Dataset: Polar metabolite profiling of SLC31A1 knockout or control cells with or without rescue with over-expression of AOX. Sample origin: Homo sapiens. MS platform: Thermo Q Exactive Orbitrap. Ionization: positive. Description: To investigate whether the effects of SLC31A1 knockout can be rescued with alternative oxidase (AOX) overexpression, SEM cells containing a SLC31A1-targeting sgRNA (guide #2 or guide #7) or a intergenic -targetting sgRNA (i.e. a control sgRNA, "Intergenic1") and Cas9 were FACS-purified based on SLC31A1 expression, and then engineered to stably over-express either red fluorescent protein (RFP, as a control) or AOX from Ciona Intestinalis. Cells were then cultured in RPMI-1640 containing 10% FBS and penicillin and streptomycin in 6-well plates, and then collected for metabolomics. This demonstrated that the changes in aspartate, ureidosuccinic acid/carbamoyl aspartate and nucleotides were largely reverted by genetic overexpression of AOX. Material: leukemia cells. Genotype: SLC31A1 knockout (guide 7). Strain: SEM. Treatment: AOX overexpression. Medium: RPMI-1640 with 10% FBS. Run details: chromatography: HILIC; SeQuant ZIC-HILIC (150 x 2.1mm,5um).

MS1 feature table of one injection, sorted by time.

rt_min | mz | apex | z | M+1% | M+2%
11.73 | 384.076 | 3.2e5 | 1 | 12 | 27
11.73 | 312.092 | 2.4e5 | 1 | 10 | -
11.73 | 486.108 | 1.4e5 | 1 | 28 | -
11.73 | 183.029 | 1.1e5 | - | - | -
11.73 | 277.055 | 9.0e4 | - | - | -
11.73 | 184.105 | 8.1e4 | - | - | -
11.73 | 532.131 | 6.5e4 | - | - | -
11.73 | 491.063 | 4.2e4 | - | - | -
11.73 | 284.197 | 3.3e4 | - | - | -
11.73 | 475.083 | 3.1e4 | - | - | -
11.75 | 389.032 | 1.1e5 | - | - | -
11.75 | 547.973 | 1.0e5 | - | - | -
11.75 | 337.076 | 7.2e4 | - | - | -
11.75 | 467.016 | 4.6e4 | - | - | -
11.75 | 425.092 | 4.3e4 | - | - | -
11.75 | 510.145 | 3.6e4 | - | - | -
11.75 | 401.102 | 3.1e4 | - | - | -
11.78 | 502.002 | 2.2e5 | - | - | -
11.78 | 621.314 | 7.4e4 | - | - | -
11.78 | 830.504 | 7.0e4 | - | - | -
11.78 | 506.942 | 5.5e4 | - | - | -
11.78 | 302.050 | 5.1e4 | - | - | -
11.78 | 906.095 | 4.7e4 | - | - | -
11.78 | 503.997 | 4.4e4 | - | - | -
11.78 | 523.972 | 3.8e4 | - | - | -
11.81 | 152.056 | 4.3e5 | - | - | -
11.81 | 484.975 | 2.5e5 | - | - | -
11.81 | 356.081 | 2.4e5 | - | - | -
11.81 | 830.421 | 7.7e4 | - | - | -
11.81 | 887.050 | 7.3e4 | - | - | -
11.81 | 522.009 | 5.8e4 | - | - | -
11.81 | 481.987 | 3.5e4 | - | - | -
11.81 | 171.186 | 3.1e4 | - | - | -
11.83 | 466.012 | 4.0e5 | - | - | -
11.83 | 262.050 | 1.5e5 | - | - | -
11.83 | 370.096 | 1.2e5 | - | - | -
11.83 | 710.502 | 9.8e4 | - | - | -
11.83 | 507.026 | 9.6e4 | - | - | -
11.83 | 352.086 | 6.6e4 | - | - | -
11.83 | 993.101 | 6.5e4 | - | - | -
11.83 | 194.085 | 5.5e4 | - | - | -
11.83 | 299.039 | 5.2e4 | - | - | -
11.83 | 475.107 | 4.5e4 | - | - | -
11.83 | 175.181 | 3.9e4 | - | - | -
11.83 | 572.144 | 3.9e4 | - | - | -
11.83 | 487.995 | 3.5e4 | - | - | -
11.83 | 500.124 | 3.3e4 | - | - | -
11.83 | 546.131 | 3.1e4 | - | - | -
11.86 | 188.176 | 2.2e5 | - | - | -
11.86 | 993.502 | 1.5e5 | - | - | -
11.86 | 180.087 | 1.3e5 | - | - | -
11.86 | 310.008 | 1.0e5 | - | - | -
11.86 | 292.982 | 6.7e4 | - | - | -
11.86 | 256.030 | 6.6e4 | - | - | -
11.86 | 823.591 | 6.2e4 | - | - | -
11.86 | 441.100 | 6.1e4 | - | - | -
11.86 | 176.995 | 5.8e4 | - | - | -
11.86 | 828.921 | 4.4e4 | - | - | -
11.86 | 398.090 | 3.3e4 | - | - | -
11.86 | 308.108 | 3.1e4 | - | - | -
11.88 | 709.929 | 3.0e5 | - | - | -
11.88 | 710.216 | 2.4e5 | - | - | -
11.88 | 828.420 | 1.8e5 | - | - | -
11.88 | 297.056 | 1.7e5 | 1 | 17 | -
11.88 | 709.643 | 1.2e5 | - | - | -
11.88 | 993.903 | 1.1e5 | - | - | -
11.88 | 315.067 | 6.8e4 | - | - | -
11.88 | 285.155 | 6.2e4 | - | - | -
11.88 | 455.023 | 5.1e4 | - | - | -
11.88 | 621.188 | 4.8e4 | - | - | -
11.88 | 823.759 | 4.5e4 | - | - | -
11.88 | 410.101 | 3.5e4 | - | - | -
11.88 | 193.134 | 3.0e4 | - | - | -
11.91 | 363.066 | 3.8e5 | 1 | 15 | -
11.91 | 710.073 | 3.1e5 | - | - | -
11.91 | 317.048 | 2.6e5 | 1 | 15 | -
11.91 | 828.086 | 2.5e5 | - | - | -
11.91 | 993.302 | 1.3e5 | 1 | 32 | -
11.91 | 828.754 | 8.2e4 | - | - | -
11.91 | 621.564 | 7.5e4 | - | - | -
11.91 | 516.120 | 7.2e4 | - | - | -
11.91 | 994.104 | 6.6e4 | - | - | -
11.91 | 427.107 | 6.5e4 | - | - | -
11.91 | 215.016 | 6.3e4 | - | - | -
11.91 | 335.060 | 4.0e4 | - | - | -
11.91 | 485.090 | 3.9e4 | - | - | -
11.91 | 521.075 | 3.3e4 | - | - | -
11.91 | 370.077 | 3.1e4 | - | - | -
11.91 | 201.135 | 3.0e4 | - | - | -
11.93 | 827.919 | 1.8e5 | 3 | 143 | -
11.93 | 243.965 | 4.9e4 | - | - | -
11.93 | 602.156 | 4.8e4 | - | - | -
11.93 | 474.096 | 4.6e4 | - | - | -
11.93 | 315.033 | 3.4e4 | - | - | -
11.96 | 709.786 | 2.7e5 | - | - | -
11.96 | 362.082 | 1.7e5 | - | - | -
11.96 | 993.703 | 1.6e5 | - | - | -
11.96 | 710.359 | 1.5e5 | - | - | -
11.96 | 157.170 | 1.1e5 | - | - | -
11.96 | 827.751 | 6.9e4 | - | - | -
11.96 | 830.672 | 5.4e4 | - | - | -
11.96 | 618.146 | 5.4e4 | - | - | -
11.96 | 830.755 | 4.8e4 | - | - | -
11.96 | 322.992 | 3.7e4 | - | - | -
11.96 | 429.063 | 3.5e4 | - | - | -
11.96 | 636.159 | 3.2e4 | - | - | -
11.98 | 357.042 | 1.9e5 | - | - | -
11.98 | 398.994 | 8.9e4 | - | - | -
11.98 | 585.128 | 7.2e4 | - | - | -
11.98 | 607.111 | 4.2e4 | - | - | -
11.98 | 507.054 | 4.1e4 | - | - | -
11.98 | 482.114 | 3.9e4 | - | - | -
11.98 | 503.102 | 3.1e4 | - | - | -
12.01 | 488.124 | 1.5e5 | 1 | 22 | -
12.01 | 455.102 | 1.1e5 | - | - | -
12.01 | 269.029 | 5.7e4 | - | - | -
12.01 | 341.002 | 5.5e4 | - | - | -
12.01 | 461.104 | 5.2e4 | - | - | -
12.01 | 348.069 | 3.4e4 | - | - | -
12.01 | 649.097 | 3.4e4 | - | - | -
12.04 | 606.084 | 1.9e5 | 1 | 20 | -
12.04 | 266.051 | 4.6e4 | - | - | -
12.04 | 478.087 | 4.5e4 | - | - | -
12.04 | 646.143 | 3.9e4 | - | - | -
12.04 | 567.116 | 3.9e4 | - | - | -
12.04 | 557.125 | 3.1e4 | - | - | -
12.06 | 337.135 | 1.0e5 | - | - | -
12.06 | 493.080 | 8.0e4 | - | - | -
12.06 | 445.058 | 4.6e4 | - | - | -
12.06 | 423.076 | 4.4e4 | - | - | -
12.06 | 371.059 | 4.3e4 | - | - | -
12.06 | 397.097 | 3.5e4 | - | - | -
12.06 | 113.071 | 3.4e4 | - | - | -
12.06 | 383.060 | 3.0e4 | - | - | -
12.09 | 320.060 | 1.5e5 | - | - | -
12.09 | 208.045 | 7.3e4 | - | - | -
12.09 | 621.439 | 7.2e4 | - | - | -
12.09 | 420.085 | 3.3e4 | - | - | -
12.09 | 523.129 | 3.3e4 | - | - | -
12.11 | 400.088 | 3.9e5 | 1 | 14 | -
12.11 | 483.991 | 1.5e5 | - | - | -
12.11 | 382.077 | 7.4e4 | - | - | -
12.11 | 342.042 | 5.4e4 | - | - | -
12.11 | 505.959 | 4.8e4 | - | - | -
12.14 | 399.091 | 9.6e4 | - | - | -
12.14 | 405.043 | 7.9e4 | - | - | -
12.14 | 286.139 | 7.4e4 | - | - | -
12.14 | 201.087 | 3.9e4 | - | - | -
12.14 | 515.102 | 3.3e4 | - | - | -
12.16 | 485.053 | 1.7e5 | 1 | 24 | -
12.19 | 263.087 | 3.3e5 | 1 | 12 | -
12.19 | 463.071 | 1.9e5 | 1 | 19 | -
12.19 | 344.048 | 7.7e4 | - | - | -
12.19 | 351.150 | 5.7e4 | - | - | -
12.19 | 489.086 | 4.4e4 | - | - | -
12.19 | 501.028 | 4.0e4 | - | - | -
12.19 | 288.082 | 3.5e4 | - | - | -
12.19 | 508.129 | 3.3e4 | - | - | -
12.19 | 467.100 | 3.0e4 | - | - | -
12.21 | 539.117 | 7.1e4 | - | - | -
12.21 | 409.058 | 4.2e4 | - | - | -
12.24 | 407.042 | 4.3e5 | 1 | 15 | -
12.24 | 423.016 | 5.7e4 | - | - | -
12.24 | 468.097 | 5.5e4 | - | - | -
12.24 | 321.044 | 4.0e4 | - | - | -
12.24 | 214.180 | 3.1e4 | - | - | -
12.27 | 189.160 | 1.8e5 | - | - | -
12.27 | 618.194 | 3.6e4 | - | - | -
12.27 | 554.132 | 3.5e4 | - | - | -
12.32 | 531.098 | 3.8e4 | - | - | -
12.32 | 993.100 | 3.8e4 | - | - | -
12.32 | 200.103 | 3.7e4 | - | - | -
12.32 | 519.097 | 3.5e4 | - | - | -
12.34 | 397.087 | 9.2e4 | - | - | -
12.34 | 601.123 | 8.4e4 | - | - | -
12.34 | 405.064 | 4.5e4 | - | - | -
12.34 | 830.421 | 3.9e4 | 3 | 81 | -
12.34 | 473.090 | 3.2e4 | - | - | -
12.34 | 537.131 | 3.2e4 | - | - | -
12.34 | 396.091 | 3.2e4 | - | - | -
12.37 | 830.671 | 5.2e4 | - | - | -
12.37 | 433.059 | 4.9e4 | - | - | -
12.37 | 450.087 | 4.5e4 | - | - | -
12.37 | 630.147 | 3.8e4 | - | - | -
12.37 | 429.023 | 3.3e4 | - | - | -
12.37 | 528.119 | 3.1e4 | - | - | -
12.37 | 541.104 | 3.0e4 | - | - | -
12.39 | 424.101 | 2.4e5 | 1 | 14 | -
12.39 | 280.113 | 1.0e5 | - | - | -
12.39 | 453.087 | 1.0e5 | - | - | -
12.39 | 510.120 | 8.1e4 | - | - | -
12.39 | 621.314 | 4.4e4 | - | - | -
12.39 | 367.049 | 3.9e4 | - | - | -
12.39 | 595.112 | 3.5e4 | - | - | -
12.39 | 589.099 | 3.5e4 | - | - | -
12.42 | 584.139 | 6.5e4 | - | - | -
12.42 | 706.077 | 4.8e4 | - | - | -
12.42 | 163.075 | 4.2e4 | - | - | -
12.42 | 191.139 | 3.9e4 | - | - | -
12.44 | 475.068 | 1.0e5 | 1 | 24 | -
